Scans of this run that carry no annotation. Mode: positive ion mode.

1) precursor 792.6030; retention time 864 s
56.051=1
57.072=2
60.083=8
67.056=2
71.075=4
71.087=2
79.056=1
81.072=2
86.098=40
91.056=2
93.072=1
95.088=1
98.986=3
104.109=3
125.002=24
184.076=100
651.545=4

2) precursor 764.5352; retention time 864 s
57.072=21
67.056=19
69.072=7
71.087=12
79.056=11
81.072=15
86.098=30
91.056=19
93.072=9
95.088=16
105.072=9
117.072=8
125.002=17
184.076=65
185.080=7
186.080=6
623.513=47
764.531=100

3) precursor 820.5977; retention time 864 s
60.083=9
71.075=6
86.098=44
98.986=4
104.109=3
125.002=27
184.076=100
185.080=1

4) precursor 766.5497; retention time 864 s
55.056=1
57.072=1
60.083=8
67.056=3
69.072=2
71.075=4
79.056=2
81.072=3
86.098=41
91.056=2
93.072=2
95.088=2
98.986=3
104.109=3
105.072=1
125.002=24
184.076=100
625.527=5

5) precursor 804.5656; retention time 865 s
56.051=2
57.072=2
60.083=8
67.056=3
71.075=6
71.087=1
79.056=1
81.072=2
86.098=49
91.056=2
95.088=3
98.986=3
104.109=2
125.002=23
146.984=13
184.076=92
621.493=1
804.564=100

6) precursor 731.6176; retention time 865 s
60.083=9
71.075=3
86.098=37
98.986=3
104.109=3
125.002=23
184.076=100
185.079=2
731.620=54

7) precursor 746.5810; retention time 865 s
60.083=8
71.075=4
86.098=35
87.102=1
98.986=2
104.109=3
125.002=22
184.076=100
185.080=3
746.584=51

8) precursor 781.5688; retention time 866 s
56.051=2
57.072=2
60.083=10
67.056=2
71.075=6
81.072=3
86.098=48
87.102=5
95.088=2
98.986=3
104.109=3
125.002=30
126.006=1
146.984=9
184.076=100
185.080=11
576.519=1
781.568=82

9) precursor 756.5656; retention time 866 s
60.083=10
71.075=4
86.098=40
98.986=3
104.109=3
125.002=26
184.076=100
756.565=70

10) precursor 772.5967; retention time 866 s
60.083=8
71.075=4
86.098=34
98.986=3
104.109=2
125.002=22
184.076=100
185.080=1
772.597=58

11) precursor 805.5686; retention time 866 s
56.051=1
57.072=2
60.083=8
67.056=2
71.075=5
81.072=2
86.098=50
87.102=4
91.056=2
95.088=2
96.948=1
98.986=4
104.109=3
125.002=26
146.984=10
184.076=100
185.080=10
805.566=86

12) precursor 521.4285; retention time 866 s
55.056=22
57.072=6
67.056=13
69.072=12
81.072=15
83.051=10
83.087=8
93.072=8
95.088=13
97.103=6
101.062=19
109.103=7
111.046=11
119.088=6
129.057=8
405.380=6
503.416=15
521.428=100

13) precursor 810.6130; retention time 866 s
60.083=8
71.075=4
86.098=38
98.986=3
104.109=2
125.002=22
184.076=100
185.080=2
810.612=65

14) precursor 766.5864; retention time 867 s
55.056=1
56.051=1
57.072=1
60.083=8
67.056=2
69.072=1
71.075=4
79.056=1
81.072=2
86.098=38
91.056=1
95.088=1
98.986=3
104.109=2
125.002=23
184.076=100
625.527=3
766.585=57

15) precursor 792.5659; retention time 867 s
56.051=1
57.072=2
60.083=9
67.056=1
71.075=5
71.087=1
86.098=41
91.056=2
95.088=1
98.986=4
104.109=3
125.002=26
184.076=100
651.543=4

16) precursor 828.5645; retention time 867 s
56.051=2
57.072=6
60.082=2
67.056=5
71.075=7
71.087=3
79.056=3
81.072=5
86.098=35
91.056=6
93.072=2
95.088=4
105.072=3
125.002=6
146.984=29
184.076=23
645.495=4
828.562=100

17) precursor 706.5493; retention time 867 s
60.083=10
71.075=4
86.098=39
87.102=4
98.986=3
104.109=3
125.002=25
127.006=1
184.076=100
185.080=9
186.081=7
706.548=44

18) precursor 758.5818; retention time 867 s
60.083=9
71.075=5
86.098=42
98.986=4
104.109=3
125.002=27
184.076=100
758.581=51

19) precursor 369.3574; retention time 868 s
67.056=9
69.072=8
81.072=17
83.087=8
93.072=7
95.088=18
105.072=9
107.088=7
109.103=16
119.088=6
121.103=7
133.103=7
135.119=13
147.119=20
149.135=7
161.135=17
175.151=6
369.357=100

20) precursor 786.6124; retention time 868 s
60.083=10
71.075=4
86.098=42
87.102=1
98.986=3
104.109=2
125.002=26
184.076=100
185.080=3
186.081=1
786.611=64

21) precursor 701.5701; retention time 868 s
60.083=9
71.075=3
86.098=33
91.059=1
98.986=2
104.109=3
125.002=23
184.076=100
701.570=49

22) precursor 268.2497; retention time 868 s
59.033=32
61.012=24
73.049=24
75.028=37
77.044=63
79.023=13
91.059=79
93.039=67
97.103=9
100.060=18
105.075=26
111.119=10
114.075=25
116.055=23
119.091=11
133.107=8
245.233=100
268.250=87

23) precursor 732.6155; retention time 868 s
60.083=7
71.075=3
86.098=34
98.986=3
104.109=3
125.002=22
184.076=100
185.080=2

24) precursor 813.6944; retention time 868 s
60.083=9
71.075=4
86.098=40
87.102=5
98.986=3
104.109=3
125.002=27
184.076=100
185.080=12
186.081=4

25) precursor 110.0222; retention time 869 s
51.933=1
72.939=2
78.001=9
85.962=1
87.006=100
88.006=2
89.925=1
90.950=1
96.011=13
99.015=3
110.022=15

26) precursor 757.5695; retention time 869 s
60.083=9
71.075=5
86.098=42
87.102=4
98.986=4
104.109=3
125.002=29
184.076=100
185.080=9
757.572=33

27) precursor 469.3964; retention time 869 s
55.056=21
57.072=22
67.056=24
69.072=25
81.072=35
83.088=23
85.030=46
93.072=21
95.088=33
97.103=17
107.088=17
109.103=21
291.237=15
367.363=33
415.363=47
433.374=100
451.386=31
469.396=91

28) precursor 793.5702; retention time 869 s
56.051=1
57.072=2
60.083=8
67.056=1
71.075=4
71.087=1
86.098=39
87.102=5
91.056=2
98.986=4
104.109=3
125.002=24
126.005=2
146.984=1
184.076=100
185.080=12
652.550=3
780.562=1

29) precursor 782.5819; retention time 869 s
60.083=9
71.075=4
86.098=36
98.986=3
104.109=2
125.002=23
184.076=100
782.581=54

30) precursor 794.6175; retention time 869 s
60.083=10
71.075=5
86.098=46
98.986=4
104.109=3
125.002=29
184.076=100
185.080=1
794.617=58

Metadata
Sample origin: Homo sapiens
Study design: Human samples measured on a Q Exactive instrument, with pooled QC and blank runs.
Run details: method: Q Exactive
Project: data grenoble-08-06-2020-blabla
